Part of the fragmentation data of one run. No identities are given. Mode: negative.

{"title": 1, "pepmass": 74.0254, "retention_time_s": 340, "peakList": [[74.0321, 100]]}

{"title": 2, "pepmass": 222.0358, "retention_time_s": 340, "peakList": [[120.9711, 50], [96.0448, 100], [84.0432, 50], [74.0285, 50], [72.0447, 100], [60.9918, 100], [59.0152, 100], [44.9976, 50]]}

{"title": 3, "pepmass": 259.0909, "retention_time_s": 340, "peakList": [[118.0510, 88], [74.0248, 100]]}

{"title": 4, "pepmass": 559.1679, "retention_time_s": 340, "peakList": [[559.1626, 100], [557.3997, 3], [469.1388, 7], [409.1033, 10], [397.1220, 3], [397.1024, 3], [388.1512, 7], [307.0860, 3], [265.0694, 3], [259.0915, 10], [259.0711, 3], [247.0550, 3], [229.0552, 3], [215.1068, 3], [202.0796, 3], [187.0474, 7], [184.0749, 3], [175.0397, 7], [175.0304, 3], [169.0372, 7], [169.0244, 3], [158.0875, 3], [157.0345, 7], [118.0464, 3], [113.0278, 7], [113.0203, 10], [88.0378, 3]]}

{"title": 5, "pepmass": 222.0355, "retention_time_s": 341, "peakList": [[118.0480, 50], [96.0434, 50], [74.0236, 100], [74.0200, 50], [72.9864, 50], [72.0435, 50], [59.0152, 50], [42.9994, 50]]}

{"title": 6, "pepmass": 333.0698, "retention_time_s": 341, "peakList": [[192.0325, 50], [180.0668, 50], [175.0174, 50], [174.0132, 50], [140.0296, 50], [120.0148, 50], [118.0510, 100], [109.0450, 50], [88.0378, 50], [74.0248, 50]]}

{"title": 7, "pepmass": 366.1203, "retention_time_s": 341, "peakList": [[304.0819, 4], [276.0894, 9], [247.0617, 49], [216.0661, 34], [210.1240, 4], [196.0804, 9], [187.0302, 4], [186.0591, 9], [175.0434, 22], [169.0244, 4], [166.0670, 4], [157.0345, 18], [145.0386, 4], [144.0486, 100], [143.0486, 4], [127.0181, 13], [119.0577, 4], [118.0480, 13], [115.0219, 26], [113.0263, 18], [101.0210, 4], [100.0194, 22], [97.0305, 4], [74.0224, 18], [73.0284, 9], [71.0120, 4], [59.0131, 4], [42.9976, 4]]}

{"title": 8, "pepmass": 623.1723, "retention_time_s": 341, "peakList": [[563.1369, 3], [482.1412, 6], [422.1196, 3], [422.1023, 6], [422.0301, 3], [400.1294, 12], [388.1512, 3], [388.1373, 6], [363.0681, 3], [341.0871, 6], [260.0898, 6], [259.0915, 100], [258.2869, 3], [215.0553, 3], [202.0876, 3], [202.0816, 6], [184.0634, 3], [179.0500, 3], [118.0495, 6], [74.0248, 3]]}

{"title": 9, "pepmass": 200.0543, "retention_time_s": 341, "peakList": [[118.0555, 24], [74.0284, 100]]}

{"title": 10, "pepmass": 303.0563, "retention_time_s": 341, "peakList": [[211.0007, 50], [118.0494, 100], [61.9889, 100]]}

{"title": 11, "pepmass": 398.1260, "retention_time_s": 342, "peakList": [[259.0959, 21], [257.1003, 10], [257.0913, 31], [257.0755, 10], [176.0058, 10], [118.0525, 100], [116.0458, 42], [113.0203, 10], [85.0328, 21], [74.0236, 31]]}

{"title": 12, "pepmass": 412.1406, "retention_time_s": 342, "peakList": [[271.1039, 21], [260.0784, 7], [259.0981, 21], [257.0823, 14], [253.0921, 28], [229.0721, 21], [215.0655, 14], [130.0607, 28], [130.0543, 14], [118.0525, 100], [114.0639, 7], [88.0431, 14], [88.0351, 7], [74.0224, 7]]}

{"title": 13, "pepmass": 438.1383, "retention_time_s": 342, "peakList": [[438.1351, 4], [319.0916, 9], [319.0715, 4], [271.1016, 9], [259.0891, 13], [237.0431, 4], [235.0634, 4], [229.0466, 4], [215.0614, 4], [144.0384, 4], [140.0328, 4], [130.0511, 4], [123.0197, 4], [119.0485, 4], [118.0494, 100], [74.0284, 4], [74.0224, 13]]}

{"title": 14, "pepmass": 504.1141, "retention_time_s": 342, "peakList": [[438.1645, 25], [422.0992, 25], [378.0768, 50], [363.0679, 50], [334.0494, 25], [319.0489, 50], [290.0267, 25], [281.0682, 75], [275.0210, 50], [260.0807, 25], [259.0936, 100], [237.0453, 25], [215.0593, 25], [200.0532, 75], [161.0445, 25], [118.0540, 100], [74.0212, 25]]}

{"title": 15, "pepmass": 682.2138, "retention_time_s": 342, "peakList": [[563.1633, 4], [541.1644, 4], [401.1277, 4], [400.1349, 21], [260.0897, 4], [259.0959, 100], [215.0655, 6], [118.0525, 10]]}

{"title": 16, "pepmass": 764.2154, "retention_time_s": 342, "peakList": [[764.2114, 2], [704.2003, 4], [682.3687, 2], [682.3099, 2], [638.0957, 2], [623.1698, 4], [607.1284, 2], [563.1400, 4], [563.0667, 2], [541.1840, 4], [541.1579, 6], [482.1348, 8], [422.1107, 4], [400.1208, 8], [341.0844, 2], [260.0943, 4], [259.0959, 100], [258.2868, 2], [215.0552, 2], [200.0512, 4], [171.0343, 2], [118.0509, 6]]}

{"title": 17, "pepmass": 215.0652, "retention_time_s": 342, "peakList": [[118.0479, 33], [88.0391, 33], [74.0260, 100], [72.9887, 33], [61.9978, 33], [61.9911, 100]]}

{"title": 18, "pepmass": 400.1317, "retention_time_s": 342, "peakList": [[259.0936, 29], [215.0655, 3], [118.0509, 100], [74.0236, 8]]}

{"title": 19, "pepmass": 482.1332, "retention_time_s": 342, "peakList": [[473.2104, 6], [430.1686, 3], [429.1725, 10], [411.1776, 3], [411.1633, 3], [341.1830, 3], [314.1411, 13], [296.1318, 3], [260.0943, 4], [259.0891, 71], [215.0614, 9], [200.0512, 4], [200.0432, 3], [186.0820, 3], [118.0525, 100], [96.0117, 4], [74.0272, 6]]}

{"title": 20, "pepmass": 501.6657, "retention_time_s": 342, "peakList": [[419.0418, 11], [408.0125, 11], [396.1815, 6], [357.0767, 11], [346.0459, 6], [339.0813, 11], [315.0234, 6], [314.1361, 6], [290.9583, 6], [272.9487, 11], [271.1965, 6], [260.9901, 6], [259.0913, 100], [254.2447, 6], [215.0634, 6], [210.9966, 11], [200.0552, 6], [192.9897, 6], [190.0922, 6], [189.0880, 6], [179.0537, 6], [158.9224, 11], [145.0639, 6], [134.0473, 23], [118.0479, 23], [89.0214, 6], [78.9595, 47], [74.0260, 6]]}

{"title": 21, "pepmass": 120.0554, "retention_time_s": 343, "peakList": [[76.0354, 25], [74.0247, 12], [61.9889, 12], [60.0222, 100], [59.0173, 37]]}

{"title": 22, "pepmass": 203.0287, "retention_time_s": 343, "peakList": [[118.0448, 2], [74.0247, 22], [61.9867, 100], [45.9965, 3]]}

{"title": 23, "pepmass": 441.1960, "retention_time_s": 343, "peakList": [[397.1664, 3], [323.1656, 3], [211.1108, 2], [161.0497, 5], [118.0509, 100], [114.0548, 2], [113.0277, 27], [95.0133, 2], [89.0200, 2], [85.0315, 2], [74.0247, 11], [71.0178, 2]]}

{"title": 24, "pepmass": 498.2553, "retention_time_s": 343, "peakList": [[498.2490, 64], [480.2235, 13], [454.2780, 26], [441.1990, 13], [397.1748, 13], [383.2250, 64], [382.2437, 52], [364.2226, 13], [259.0889, 90], [259.0708, 13], [215.0571, 13], [187.1068, 13], [186.0416, 13], [170.0873, 13], [153.0679, 13], [132.0359, 13], [118.0478, 100], [115.0097, 26], [114.9991, 13], [88.0456, 26], [74.0272, 26], [59.0130, 13]]}

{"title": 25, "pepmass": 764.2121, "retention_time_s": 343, "peakList": [[764.2187, 4], [704.1813, 4], [682.2361, 6], [623.1800, 6], [596.1440, 7], [595.1427, 59], [593.2588, 4], [572.1149, 4], [541.1674, 9], [541.1543, 9], [482.1222, 9], [460.0765, 9], [400.1234, 4], [346.0509, 6], [328.0388, 10], [259.0889, 100], [192.9916, 4], [134.0505, 22], [118.0509, 4]]}

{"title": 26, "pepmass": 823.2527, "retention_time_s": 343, "peakList": [[823.2410, 3], [764.2187, 3], [763.3488, 3], [704.3230, 3], [704.1887, 3], [682.1957, 8], [623.1660, 3], [596.1406, 3], [596.1269, 3], [595.1290, 13], [572.0914, 3], [541.1674, 13], [460.0855, 3], [400.1178, 8], [398.8652, 3], [328.0438, 3], [328.0235, 3], [260.0851, 3], [259.0935, 100], [258.2799, 3], [200.0471, 3], [118.0539, 8]]}

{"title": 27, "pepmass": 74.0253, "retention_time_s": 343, "peakList": [[74.0284, 100]]}

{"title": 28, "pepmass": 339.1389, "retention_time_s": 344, "peakList": [[120.9741, 13], [118.0494, 100], [96.9681, 7], [78.9570, 13], [74.0272, 67], [59.0119, 13]]}

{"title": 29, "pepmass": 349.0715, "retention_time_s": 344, "peakList": [[118.0463, 33], [113.0277, 100], [111.0170, 33], [89.0187, 33], [74.0260, 100], [58.9968, 33]]}

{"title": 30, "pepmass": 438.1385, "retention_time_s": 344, "peakList": [[319.0789, 3], [161.0515, 6], [118.0524, 100], [113.0217, 18], [74.0260, 17]]}

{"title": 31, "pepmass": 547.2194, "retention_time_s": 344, "peakList": [[469.1231, 6], [469.1049, 6], [428.1628, 24], [407.1810, 6], [406.1779, 100], [308.1355, 6], [308.1232, 12], [286.0250, 6], [225.0871, 6], [185.1056, 6], [185.0884, 18]]}

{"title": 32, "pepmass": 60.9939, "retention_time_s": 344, "peakList": [[60.9983, 100]]}

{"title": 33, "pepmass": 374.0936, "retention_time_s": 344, "peakList": [[61.9900, 100], [45.9917, 3]]}

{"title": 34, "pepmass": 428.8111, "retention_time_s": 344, "peakList": [[303.0461, 50], [241.0120, 100], [240.9989, 50], [202.0774, 50], [189.0860, 50], [130.0446, 50], [129.0658, 50], [118.0478, 100], [117.0150, 50], [114.0263, 50], [113.0232, 100], [78.9583, 50], [74.0223, 50], [71.0048, 50]]}

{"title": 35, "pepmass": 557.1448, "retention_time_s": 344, "peakList": [[513.1027, 11], [438.1937, 11], [416.0898, 11], [372.0680, 11], [275.0698, 11], [259.0890, 100], [245.0469, 42], [118.0524, 53]]}

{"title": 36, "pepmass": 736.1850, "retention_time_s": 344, "peakList": [[736.1788, 5], [617.1299, 10], [596.1681, 5], [596.1338, 15], [595.1359, 100], [595.0296, 5], [593.2452, 5], [579.1237, 5], [579.0864, 5], [372.0680, 5], [259.1071, 5], [259.0890, 20], [245.0447, 5], [134.0408, 5], [118.0494, 10]]}

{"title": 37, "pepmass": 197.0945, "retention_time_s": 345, "peakList": [[131.0786, 100], [119.0177, 50]]}

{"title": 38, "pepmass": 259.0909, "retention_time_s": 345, "peakList": [[140.0344, 3], [118.0509, 83], [74.0248, 100]]}

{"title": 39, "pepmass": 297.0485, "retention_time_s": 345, "peakList": [[165.1104, 33], [164.0756, 33], [164.0648, 33], [156.0393, 33], [155.0562, 67], [147.0370, 33], [128.0414, 100], [123.9987, 67], [118.0478, 100], [110.0435, 67], [109.0390, 33], [100.0038, 33], [74.0235, 67]]}

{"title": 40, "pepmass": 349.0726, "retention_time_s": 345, "peakList": [[346.1947, 33], [312.9989, 33], [161.0444, 33], [131.0400, 33], [113.0217, 100], [85.0302, 33], [59.0119, 33]]}

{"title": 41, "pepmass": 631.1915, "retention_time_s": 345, "peakList": [[631.1821, 100], [481.1447, 4], [463.1256, 9], [311.1000, 4], [259.0912, 9], [259.0776, 9], [200.0511, 4], [187.0492, 13], [175.0377, 9], [169.0315, 4], [169.0206, 4], [161.0426, 9], [125.0163, 4], [113.0232, 18]]}

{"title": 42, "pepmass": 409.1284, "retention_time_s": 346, "peakList": [[303.0483, 4], [268.0905, 15], [259.0865, 19], [259.0232, 4], [245.0379, 4], [245.0291, 8], [224.0615, 4], [215.0611, 4], [182.0537, 8], [173.0966, 25], [170.9955, 4], [152.9914, 4], [143.0366, 4], [131.0802, 8], [127.0495, 8], [118.0523, 100], [113.0202, 4], [82.0392, 4], [74.0259, 12]]}

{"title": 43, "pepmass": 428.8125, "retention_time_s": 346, "peakList": [[268.0951, 33], [259.0911, 67], [245.0401, 67], [118.0508, 100], [113.0366, 33], [113.0202, 33], [74.0247, 67], [71.0178, 33], [59.0119, 33]]}

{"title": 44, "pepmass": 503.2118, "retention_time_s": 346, "peakList": [[455.1946, 67], [455.1707, 33], [423.1646, 33], [334.0465, 33], [327.1332, 67], [312.1292, 67], [303.0581, 67], [295.1047, 33], [281.0750, 67], [274.0964, 33], [259.0933, 100], [192.0303, 33], [191.0560, 67], [184.0746, 33], [181.0635, 33], [120.0393, 33], [118.0523, 67], [74.0247, 67]]}

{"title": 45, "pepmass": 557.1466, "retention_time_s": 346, "peakList": [[549.0933, 2], [259.0911, 9], [246.0420, 2], [245.0401, 100], [171.0065, 2], [152.9983, 5], [118.0493, 4]]}

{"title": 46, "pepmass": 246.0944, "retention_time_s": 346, "peakList": [[172.0113, 9], [171.0047, 9], [154.0011, 40], [152.9966, 19], [118.0539, 3], [105.0212, 3], [100.0206, 3], [96.9681, 6], [78.9594, 100]]}

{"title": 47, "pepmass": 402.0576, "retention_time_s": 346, "peakList": [[324.2019, 9], [286.1936, 5], [261.0943, 5], [259.0911, 5], [245.0445, 100], [184.0555, 5], [171.0047, 19], [152.9931, 19], [135.0365, 5], [126.0221, 5], [120.0531, 9], [118.0508, 23], [78.9594, 14], [74.0235, 5]]}

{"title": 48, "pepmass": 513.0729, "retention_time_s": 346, "peakList": [[245.0423, 100], [171.0047, 3], [152.9983, 4], [118.0493, 4], [78.9644, 3]]}

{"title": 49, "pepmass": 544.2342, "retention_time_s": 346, "peakList": [[544.2408, 94], [526.2191, 8], [501.2234, 16], [500.2015, 48], [500.1733, 8], [482.2021, 16], [482.1713, 8], [482.1528, 8], [394.1086, 8], [386.1793, 8], [385.1858, 39], [385.1693, 16], [245.0357, 100], [186.0856, 8], [152.9931, 16], [118.0508, 16]]}

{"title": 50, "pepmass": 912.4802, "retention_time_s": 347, "peakList": [[912.4785, 100], [909.5860, 1], [549.2809, 1], [549.0834, 2], [437.0500, 1], [316.0164, 1], [259.0888, 2], [210.9964, 1], [111.0155, 2]]}

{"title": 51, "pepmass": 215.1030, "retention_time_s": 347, "peakList": [[171.0876, 3], [127.0893, 3], [125.0730, 3], [118.0540, 25], [114.0159, 3], [99.0563, 3], [75.0292, 7], [74.0284, 100], [74.0031, 3], [61.9923, 3]]}

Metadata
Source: Homo sapiens
Instrument: ABI Sciex 6600 TripleTOF
Run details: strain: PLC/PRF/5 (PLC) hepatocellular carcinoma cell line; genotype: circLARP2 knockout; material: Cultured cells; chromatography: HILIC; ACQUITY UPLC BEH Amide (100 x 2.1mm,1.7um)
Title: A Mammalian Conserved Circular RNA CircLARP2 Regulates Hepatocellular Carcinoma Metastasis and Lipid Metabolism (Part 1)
